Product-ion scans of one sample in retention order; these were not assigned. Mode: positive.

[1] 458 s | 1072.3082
dominant (30-100%): 1072.3102 | intermediate (10-30%): 355.0714 371.1022 1037.2699 429.0903 445.1212 | minor (0-10%): 503.1085 341.0191 281.0523 519.1401 266.9998 577.1282 297.0828 415.0387 221.0854 223.0636 1021.2308 815.2258

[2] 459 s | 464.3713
dominant (30-100%): 464.3718 74.0982 447.1125 | intermediate (10-30%): 429.0916 223.0621 343.0222 431.0979 341.0087 431.0801 | minor (0-10%): 417.3261 405.8898 429.0833 429.1158 342.0124 147.0734 447.1360 171.1372 88.1148

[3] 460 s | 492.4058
dominant (30-100%): 102.1284 475.2999 363.1696 492.4069 | intermediate (10-30%): 419.2325 307.1096 251.0474 397.0803 411.0895 383.0237 457.1783 | minor (0-10%): 369.0221 399.0659 88.1141 325.2249 101.1106 383.0641 166.1401

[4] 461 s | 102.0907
dominant (30-100%): 60.0480 102.0935 | intermediate (10-30%): 60.0840 58.0677 | minor (0-10%): 74.1008 72.0825 61.0678 57.0779 84.0858

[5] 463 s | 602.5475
dominant (30-100%): 602.5457 | intermediate (10-30%): 88.1152

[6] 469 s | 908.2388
dominant (30-100%): 908.2382 | intermediate (10-30%): 355.0702 371.1030 445.1196 429.0908 | minor (0-10%): 341.0176 281.0520 519.1420 266.9995 503.1070 223.0635 297.0787 521.1210

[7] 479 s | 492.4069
dominant (30-100%): 102.1289 363.1729 492.4041 475.2968 | intermediate (10-30%): 419.2350 411.0952 307.1115 | minor (0-10%): 251.0486 397.0796 475.1873 369.0376 399.0607 383.0245 369.0076 88.1125 383.0819 340.9834 457.1774

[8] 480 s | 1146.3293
dominant (30-100%): 1146.3285 | intermediate (10-30%): 355.0705 371.1018 429.0892 1111.2915 445.1206 | minor (0-10%): 341.0189 503.1073 281.0518 519.1402 266.9991 221.0840 577.1252 1095.2554 415.0361 297.0844 651.1472 889.2365

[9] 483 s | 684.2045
dominant (30-100%): 684.2043 429.0898 | intermediate (10-30%): 341.0192 355.0693 | minor (0-10%): 221.0839 281.0513 267.0008 207.0327 400.9840 147.0649 295.1010 324.9861 474.9975 489.0576 73.0482 445.1233

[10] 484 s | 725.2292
dominant (30-100%): 725.2314 | intermediate (10-30%): 59.0663 | minor (0-10%): 335.1179

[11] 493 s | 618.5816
dominant (30-100%): 618.5818 88.1136 577.3384 | intermediate (10-30%): 88.0779 | minor (0-10%): 553.3267 583.3911 177.1221

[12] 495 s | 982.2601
dominant (30-100%): 982.2596 | intermediate (10-30%): 355.0700 371.1027 445.1198 | minor (0-10%): 429.0887 281.0495 341.0167 503.1050 519.1419 266.9994 297.0804 415.0378 519.1204 223.0649 250.9648 595.1179 265.0344

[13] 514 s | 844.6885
dominant (30-100%): 827.6700 844.6848 | intermediate (10-30%): 351.1363 407.1992 645.4587 243.0780 589.4022 | minor (0-10%): 219.1747 771.6041 463.2649 784.4739 201.0315 299.1423 177.1271 784.4307 533.3416 257.0953 645.4329

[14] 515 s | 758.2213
dominant (30-100%): 758.2227 | intermediate (10-30%): 281.0504 503.1093 | minor (0-10%): 341.0171 429.0897 355.0693 415.0378 221.0838 147.0668 207.0370 326.9640 295.1109 266.9990 741.1784 265.0214 400.9888 369.1261

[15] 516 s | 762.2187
dominant (30-100%): 762.2166 | intermediate (10-30%): 507.1106 | minor (0-10%): 283.0435 431.0837 281.0562 343.0173 223.0867 357.0680 345.0177 283.0547 721.2621 432.0839 341.0432 506.1020 281.0370 284.0559 503.1327 433.0849

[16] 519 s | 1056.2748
dominant (30-100%): 1056.2780 | intermediate (10-30%): 371.1014 355.0701 445.1203 | minor (0-10%): 429.0917 341.0182 281.0515 503.1103 519.1461 266.9996 297.0802 223.0630 415.0421 221.0811

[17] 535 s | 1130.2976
dominant (30-100%): 1130.2991 | intermediate (10-30%): 371.1013 355.0700 445.1203 | minor (0-10%): 429.0883 341.0187 281.0495 519.1406 503.1099 267.0000 415.0387 297.0848 223.0603

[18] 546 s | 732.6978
dominant (30-100%): 732.7009 | intermediate (10-30%): 88.1133 | minor (0-10%): 355.0693

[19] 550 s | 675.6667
dominant (30-100%): 640.6288 360.3526 | intermediate (10-30%): 675.6656 | minor (0-10%): 658.6373

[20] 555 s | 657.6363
dominant (30-100%): 639.6245 592.3711 | intermediate (10-30%): 359.3410 622.4078 309.0512 640.4247 281.0278 | minor (0-10%): 550.2970 580.3419 310.0455 622.4387 562.3488 550.2616 282.0065 440.3774 337.0608 310.0542 640.4533

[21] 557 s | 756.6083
dominant (30-100%): 756.6086 696.5944 | intermediate (10-30%): 337.2403 | minor (0-10%): 696.5554 397.3012 365.1397 636.5001 416.3162 715.4176 715.4630 195.9761

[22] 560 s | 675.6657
dominant (30-100%): 640.6297 | intermediate (10-30%): 360.3527 675.6669 | minor (0-10%): 658.6389

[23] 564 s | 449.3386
dominant (30-100%): 59.0639 | intermediate (10-30%): 284.9797 388.9247

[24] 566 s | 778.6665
dominant (30-100%): 743.6231 778.6563 | intermediate (10-30%): 473.3314 221.0489 761.6308 725.6115 | minor (0-10%): 491.3396 461.2937 193.0171 489.3202 237.0432 731.5751 713.5779 760.6480 209.0106 646.5604 180.9800 206.9986

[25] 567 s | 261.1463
dominant (30-100%): 98.9755 200.9710 99.9808 160.0032 | intermediate (10-30%): 200.9376 160.0403 159.0267 141.0040 117.9203 158.9908 242.9719 201.0137 201.0594 | minor (0-10%): 201.0713 140.0012 159.0027 140.0101 141.0415

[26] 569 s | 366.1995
dominant (30-100%): 279.0944 88.1142 | intermediate (10-30%): 201.0446 331.9526 | minor (0-10%): 331.2415 314.9215 347.9499 304.9531 283.1528 218.9533 314.9379 297.0015 247.8982 183.0407

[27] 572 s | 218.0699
dominant (30-100%): 98.9748 158.0105 | intermediate (10-30%): 176.0886 158.0253 | minor (0-10%): 159.0311

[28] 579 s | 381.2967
dominant (30-100%): 381.2968 | intermediate (10-30%): 260.9586 | minor (0-10%): 216.9403 320.9468 298.2007 320.9740 102.1301 260.9404 238.0819 237.1029 364.3242 200.9736 321.0829 156.9209 69.0484 260.8821 140.9509 172.9411

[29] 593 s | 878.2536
dominant (30-100%): 355.0710 878.2454 429.0977 281.0490 266.9994 445.1000 371.1078 | intermediate (10-30%): 371.0938 223.0607 341.0176 445.1446 859.7653 816.1346 326.9621 297.0907 663.6266 | minor (0-10%): 445.1202 818.0369

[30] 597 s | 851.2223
dominant (30-100%): 851.2220 | intermediate (10-30%): 815.6646 547.7643 546.7639 610.8698 548.7734 | minor (0-10%): 799.6312 611.8857 549.7751 612.8849 547.3453 295.0660 816.6874 816.6631 785.6000 563.3416 613.9010 295.0777

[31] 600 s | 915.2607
dominant (30-100%): 915.2660 355.0685 371.0990 | intermediate (10-30%): 429.0896 445.1267 341.0159 281.0523 | minor (0-10%): 267.0033 297.0786 223.0610 503.0970 855.1028 853.0764 191.0033 221.0791 777.0429 88.1135 503.0883

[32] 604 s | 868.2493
dominant (30-100%): 868.2540 | intermediate (10-30%): 563.7944 564.7996 611.8743 565.8102 | minor (0-10%): 612.8855 562.7894 613.8962

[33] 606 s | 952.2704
dominant (30-100%): 952.2683 355.0714 371.1005 | intermediate (10-30%): 429.0882 445.1216 281.0496 341.0164 | minor (0-10%): 503.1108 223.0636 267.0028 415.0417 207.0308 519.1423 892.3565 147.0689 863.5519 845.5550 297.0848

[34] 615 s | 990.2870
dominant (30-100%): 990.2847 355.0709 371.1000 | intermediate (10-30%): 429.0857 341.0192 445.1207 281.0538 908.2825 372.1020 266.9977 446.1250 | minor (0-10%): 223.0646 430.0858 431.0903 297.0868 503.1155 356.0605 415.0364

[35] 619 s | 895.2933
dominant (30-100%): 895.2815 | intermediate (10-30%): 591.8318 592.8400 607.8511 829.6715 | minor (0-10%): 594.8468 606.8450 590.8155 593.8412 830.6864 595.8375 859.7209 610.8829 859.6937 860.7094 609.8620 577.3775 606.8759

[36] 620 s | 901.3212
dominant (30-100%): 901.3131 596.8578 | intermediate (10-30%): 612.8858 597.8625 | minor (0-10%): 613.8918 595.8497 611.8692 598.8787 598.8573

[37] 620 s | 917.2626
dominant (30-100%): 612.8825 917.2711 613.8914 | minor (0-10%): 611.8813 614.9001

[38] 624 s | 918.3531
dominant (30-100%): 613.8915 918.3516 | intermediate (10-30%): 612.8867 614.8995 | minor (0-10%): 611.8899 615.8983 915.4082

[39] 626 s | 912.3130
dominant (30-100%): 912.3168 608.8617 | intermediate (10-30%): 609.8669 607.8565 610.8740 611.8801 | minor (0-10%): 612.8868 613.8925 606.8518

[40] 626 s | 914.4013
dominant (30-100%): 610.8749 609.8687 611.8809 612.8868 | intermediate (10-30%): 613.8923 | minor (0-10%): 608.8622 614.8986

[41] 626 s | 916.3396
dominant (30-100%): 916.3401 611.8805 612.8870 | intermediate (10-30%): 613.8932 | minor (0-10%): 610.8749 614.8949

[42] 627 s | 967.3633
dominant (30-100%): 967.3551 907.3313 | intermediate (10-30%): 69.0459 | minor (0-10%): 907.3676 923.2803 74.0993 906.3607 907.2957

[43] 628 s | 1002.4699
dominant (30-100%): 102.1288 920.3005 920.2723 | intermediate (10-30%): 613.8909 917.2497 | minor (0-10%): 100.1141 103.0889 919.2791 917.2818 920.3514 917.3224 833.5710 103.1317

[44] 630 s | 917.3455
dominant (30-100%): 917.3475 612.8861 613.8928 | minor (0-10%): 611.8802 614.8961

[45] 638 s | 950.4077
dominant (30-100%): 950.4095 645.9493 | intermediate (10-30%): 613.8922 | minor (0-10%): 644.9435 646.9536 612.8865 614.8963

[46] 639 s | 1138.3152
dominant (30-100%): 1138.3311 | intermediate (10-30%): 355.0684 445.1200 429.0877 371.1090 956.3757 281.0495 430.0972 341.0196 | minor (0-10%): 446.1223 955.3851 356.0761 503.1036 221.0807 356.0601 950.3248 431.0733 372.1077

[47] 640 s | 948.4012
dominant (30-100%): 948.3955 | intermediate (10-30%): 643.9348 644.9411 612.8835 611.8783 | minor (0-10%): 645.9480 613.8928 642.9250 610.8759 646.9458 614.8943

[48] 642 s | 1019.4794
dominant (30-100%): 1019.4786 | minor (0-10%): 88.1143 959.3823 1001.2775 959.3190 934.6237 357.0712 355.0710 445.1283 983.4486 915.2073

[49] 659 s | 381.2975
dominant (30-100%): 381.2981 | minor (0-10%): 260.9650 260.9019 88.1146 362.9977 102.1252 323.1636 320.9661 305.9062 280.0945 320.9520 321.0631 280.1444 258.9484 107.9688 280.1102 260.9805 104.9934

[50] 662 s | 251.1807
dominant (30-100%): 149.0219 121.0301 | intermediate (10-30%): 177.0555 107.9684 251.1779 149.0566 209.9714 205.1165 233.1178 | minor (0-10%): 93.0353 77.0379 190.9368 113.9471

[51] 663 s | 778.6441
dominant (30-100%): 743.6169 778.6518 | intermediate (10-30%): 221.0477 473.3311 | minor (0-10%): 725.5994 116.1423 731.5893 761.6401 725.6249 193.0155 209.0155 579.5318 761.6096 473.3195 461.2928 237.0389 164.9833 491.3220

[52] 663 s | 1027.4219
dominant (30-100%): 634.9379 1027.4269 | intermediate (10-30%): 760.0182 633.9307 | minor (0-10%): 635.9487 761.0132 635.9265 758.9911 902.3423 225.1946 616.9344 535.8430 760.0544 902.3689 509.8498

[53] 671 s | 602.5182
dominant (30-100%): 602.5184 88.1130 | minor (0-10%): 525.2139 537.2526 212.1228

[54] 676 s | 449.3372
dominant (30-100%): 449.3422 59.0632 389.0243 | intermediate (10-30%): 408.1713 387.1042 389.1262 378.2115 370.9074 366.2036 364.0030 345.0855 | minor (0-10%): 258.9571 227.0393 389.0519 345.2441 329.0577 326.9981 305.1978

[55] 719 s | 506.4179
dominant (30-100%): 116.1445 88.1118 | minor (0-10%): 102.1281

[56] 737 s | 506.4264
dominant (30-100%): 116.1445 506.4259 88.1143

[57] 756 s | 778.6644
dominant (30-100%): 778.6597 743.6234 | intermediate (10-30%): 473.3313 221.0483 761.6339 725.6112 | minor (0-10%): 237.0439 461.2941 116.1446 491.3410 193.0164 209.0104 489.3305 713.5716 579.5332 760.6323 731.5648 164.9846

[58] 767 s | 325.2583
dominant (30-100%): 264.9870 222.9750 | intermediate (10-30%): 325.2614 265.9843 88.1138 | minor (0-10%): 265.0139 265.9625 223.9827 128.9554

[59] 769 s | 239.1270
dominant (30-100%): 163.0738 105.0343 180.9813 80.9489 | intermediate (10-30%): 77.0366 127.0543 | minor (0-10%): 110.0248

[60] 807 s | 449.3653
dominant (30-100%): 59.0635

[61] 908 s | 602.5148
dominant (30-100%): 602.5181 88.1129 | minor (0-10%): 212.1143 525.2175 537.2538 525.2285

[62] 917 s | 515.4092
dominant (30-100%): 455.2256 515.4096 437.2180 329.2118 | intermediate (10-30%): 88.1104 143.0145 437.1978 | minor (0-10%): 125.1057

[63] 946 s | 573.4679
dominant (30-100%): 573.4650 | intermediate (10-30%): 513.1995 59.0626 513.1659

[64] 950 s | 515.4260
dominant (30-100%): 455.2221 329.2164 | intermediate (10-30%): 437.2136 143.0145 | minor (0-10%): 125.1098 88.1122

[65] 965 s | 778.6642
dominant (30-100%): 743.6229 778.6601 | intermediate (10-30%): 473.3311 221.0470 761.6343 | minor (0-10%): 725.6112 461.2911 237.0419 491.3421 193.0190 116.1440 209.0096 489.3228 760.6589 579.5407 731.5866 713.5749

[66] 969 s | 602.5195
dominant (30-100%): 602.5142 88.1133 | intermediate (10-30%): 525.2194 | minor (0-10%): 212.1157 537.2652

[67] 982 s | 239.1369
dominant (30-100%): 163.0756 105.0337 180.9776 80.9487 | intermediate (10-30%): 59.0515 197.0955 | minor (0-10%): 170.0829

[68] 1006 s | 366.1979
dominant (30-100%): 279.0923 88.1132 | intermediate (10-30%): 366.1983 201.0421 | minor (0-10%): 348.9736 296.9195 331.9587 263.0187 314.9343 305.9695

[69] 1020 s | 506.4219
dominant (30-100%): 116.1440 88.1137 | minor (0-10%): 74.1015

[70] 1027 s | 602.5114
dominant (30-100%): 602.5201 88.1135 | intermediate (10-30%): 525.2111 | minor (0-10%): 555.2753 212.1157

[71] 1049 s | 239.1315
dominant (30-100%): 163.0756 105.0326 | intermediate (10-30%): 127.0503 80.9499 180.9785 | minor (0-10%): 155.0463

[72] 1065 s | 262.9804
dominant (30-100%): 262.9827 104.9940 203.1071 | intermediate (10-30%): 203.0779 | minor (0-10%): 143.0526 143.0180 180.9815

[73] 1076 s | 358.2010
dominant (30-100%): 341.0918 | intermediate (10-30%): 256.9605 | minor (0-10%): 313.1408 341.1308 91.0560 152.0602 265.0596 256.8690 316.9229 165.0741 297.9265 297.9952 247.0400 229.0496 182.0633 98.9779 136.9255 257.0364

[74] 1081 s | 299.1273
dominant (30-100%): 243.0577 187.0003 130.9400 136.9213 280.9283 96.9544 | intermediate (10-30%): 236.9324 257.9695 158.9929 | minor (0-10%): 210.8739 194.9223

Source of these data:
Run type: standard
Material: lipid standards
Method: positive ion mode
Title: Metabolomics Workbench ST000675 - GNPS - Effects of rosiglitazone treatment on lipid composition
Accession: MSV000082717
